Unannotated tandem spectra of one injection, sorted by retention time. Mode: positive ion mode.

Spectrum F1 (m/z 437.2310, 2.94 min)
> 70.066,11
> 84.043,11
> 84.080,34
> 86.096,43
> 102.054,26
> 110.069,39
> 115.048,16
> 120.079,50
> 129.100,100
> 136.073,65
> 141.100,14
> 156.099,19
> 159.088,20
> 162.074,15
> 180.098,13
> 183.109,14
> 187.072,15
> 187.104,15
> 201.086,10
> 201.119,90
> 202.124,15
> 212.099,13
> 218.145,16
> 227.096,14
> 231.112,10
> 244.089,41
> 246.120,14
> 315.124,18

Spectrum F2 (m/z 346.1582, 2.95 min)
> 70.065,20
> 74.060,10
> 84.081,36
> 86.096,35
> 102.054,14
> 103.052,17
> 110.069,84
> 112.085,24
> 115.083,12
> 120.079,71
> 121.080,15
> 129.100,100
> 130.049,18
> 136.074,36
> 142.120,18
> 143.116,22
> 159.087,12
> 167.087,9
> 181.105,17
> 185.103,12
> 187.141,54
> 192.073,12
> 204.126,9
> 209.098,20
> 233.126,12
> 235.114,9
> 242.191,10
> 253.161,15

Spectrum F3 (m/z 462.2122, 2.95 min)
> 70.066,9
> 72.081,10
> 84.043,20
> 84.080,30
> 86.095,49
> 101.070,8
> 102.053,10
> 110.070,48
> 115.084,9
> 119.047,8
> 120.079,80
> 129.064,10
> 129.100,100
> 130.049,9
> 136.073,61
> 143.116,19
> 153.099,8
> 155.080,8
> 159.086,11
> 173.125,12
> 182.080,8
> 185.125,9
> 197.126,9
> 201.081,8
> 201.119,10
> 226.114,10
> 243.136,9
> 253.161,9

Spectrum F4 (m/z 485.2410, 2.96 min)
> 72.081,12
> 84.044,9
> 84.080,33
> 86.096,54
> 102.054,11
> 110.069,51
> 120.079,38
> 129.100,100
> 136.074,68
> 137.075,9
> 155.079,11
> 157.095,13
> 159.089,15
> 166.083,11
> 167.084,11
> 173.125,25
> 185.089,23
> 185.162,9
> 195.081,12
> 199.177,10
> 201.119,14
> 209.089,9
> 216.129,12
> 223.104,39
> 226.115,18
> 244.128,10
> 268.162,9
> 298.171,9

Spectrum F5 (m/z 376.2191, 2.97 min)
> 70.065,9
> 84.043,15
> 84.080,36
> 86.096,41
> 102.055,8
> 103.053,5
> 110.069,40
> 116.068,5
> 120.079,34
> 129.100,100
> 132.075,7
> 136.073,15
> 141.101,10
> 148.058,7
> 159.084,8
> 166.058,5
> 169.130,9
> 183.111,6
> 186.122,6
> 187.068,6
> 187.104,6
> 187.137,7
> 197.124,9
> 213.123,5
> 215.133,13
> 217.130,5
> 218.144,6
> 268.136,6

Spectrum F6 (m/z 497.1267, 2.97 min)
> 84.044,9
> 84.080,16
> 86.096,37
> 102.052,12
> 104.052,7
> 110.069,24
> 120.079,51
> 129.100,100
> 130.048,44
> 130.102,8
> 136.074,36
> 148.036,32
> 159.091,8
> 162.018,9
> 166.085,11
> 169.128,7
> 172.058,14
> 173.126,19
> 179.047,9
> 182.079,7
> 183.145,10
> 186.121,14
> 201.120,14
> 215.135,7
> 239.111,7
> 240.131,8
> 247.068,12
> 275.064,13

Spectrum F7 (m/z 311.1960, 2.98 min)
> 72.081,9
> 84.042,2
> 84.080,30
> 86.096,6
> 91.053,3
> 101.107,3
> 110.071,8
> 119.048,4
> 120.079,10
> 129.100,100
> 130.103,10
> 132.080,5
> 132.098,3
> 136.073,49
> 137.076,5
> 147.041,4
> 170.055,3
> 183.145,3
> 200.174,2
> 210.157,4
> 228.172,2
> 256.160,4
> 292.162,5

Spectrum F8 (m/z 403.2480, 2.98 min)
> 70.064,14
> 72.081,9
> 84.043,9
> 84.080,32
> 86.095,69
> 102.055,8
> 104.053,9
> 110.070,42
> 112.085,8
> 120.078,45
> 127.083,8
> 129.063,9
> 129.100,100
> 130.102,11
> 131.079,8
> 132.078,8
> 132.100,16
> 136.074,28
> 142.120,8
> 143.116,26
> 158.085,8
> 159.086,16
> 173.124,18
> 185.162,9
> 187.143,12
> 189.120,17
> 197.125,8
> 226.148,9

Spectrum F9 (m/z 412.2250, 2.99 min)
> 72.080,4
> 84.044,7
> 84.080,20
> 86.096,30
> 110.069,18
> 115.082,4
> 119.047,4
> 120.079,18
> 129.100,100
> 130.103,7
> 136.072,43
> 145.094,4
> 155.079,5
> 155.115,3
> 157.098,4
> 157.130,7
> 166.084,5
> 173.123,5
> 201.115,3
> 212.135,6
> 225.167,4
> 230.145,15
> 240.130,6
> 241.124,4
> 247.130,4
> 251.098,5
> 274.153,4
> 283.174,4

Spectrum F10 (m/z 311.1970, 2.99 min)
> 70.065,12
> 72.080,9
> 84.079,38
> 86.095,18
> 103.051,5
> 104.052,3
> 110.069,23
> 111.089,7
> 112.086,4
> 115.082,5
> 119.046,6
> 120.078,26
> 127.083,5
> 129.100,100
> 130.102,7
> 136.073,41
> 137.077,5
> 139.085,3
> 140.080,4
> 141.098,4
> 146.115,8
> 159.090,4
> 170.055,4
> 183.120,4
> 183.146,4
> 197.098,6
> 254.159,4
> 292.156,3

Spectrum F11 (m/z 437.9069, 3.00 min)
> 70.065,13
> 72.080,14
> 84.043,11
> 84.080,34
> 86.096,41
> 104.052,11
> 110.068,22
> 116.068,21
> 120.079,100
> 129.100,92
> 132.080,12
> 136.073,48
> 141.100,12
> 144.062,69
> 159.109,32
> 161.089,52
> 171.075,17
> 173.125,27
> 175.114,11
> 185.162,13
> 186.120,12
> 187.103,14
> 189.082,17
> 201.121,12
> 206.094,27
> 216.130,14
> 251.116,26
> 270.140,11

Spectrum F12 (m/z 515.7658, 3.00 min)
> 70.064,23
> 72.080,16
> 84.080,31
> 86.095,56
> 101.069,18
> 102.053,21
> 110.069,42
> 120.079,37
> 129.100,100
> 130.049,17
> 136.073,36
> 143.114,19
> 171.109,30
> 171.146,30
> 173.091,15
> 183.146,45
> 186.083,15
> 201.121,17
> 214.115,23
> 215.102,21
> 226.118,16
> 229.116,22
> 242.146,18
> 254.120,13
> 263.134,35
> 272.158,16
> 461.241,15
> 497.313,14

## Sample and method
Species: Mus musculus
Instrument: impact
Preparation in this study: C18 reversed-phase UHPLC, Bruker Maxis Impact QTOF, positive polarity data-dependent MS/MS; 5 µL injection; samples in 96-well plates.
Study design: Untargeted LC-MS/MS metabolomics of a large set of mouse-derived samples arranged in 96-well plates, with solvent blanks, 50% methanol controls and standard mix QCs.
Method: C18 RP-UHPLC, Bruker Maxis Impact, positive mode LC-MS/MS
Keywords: GNPS, Metabolomics, mus musculus
Accession: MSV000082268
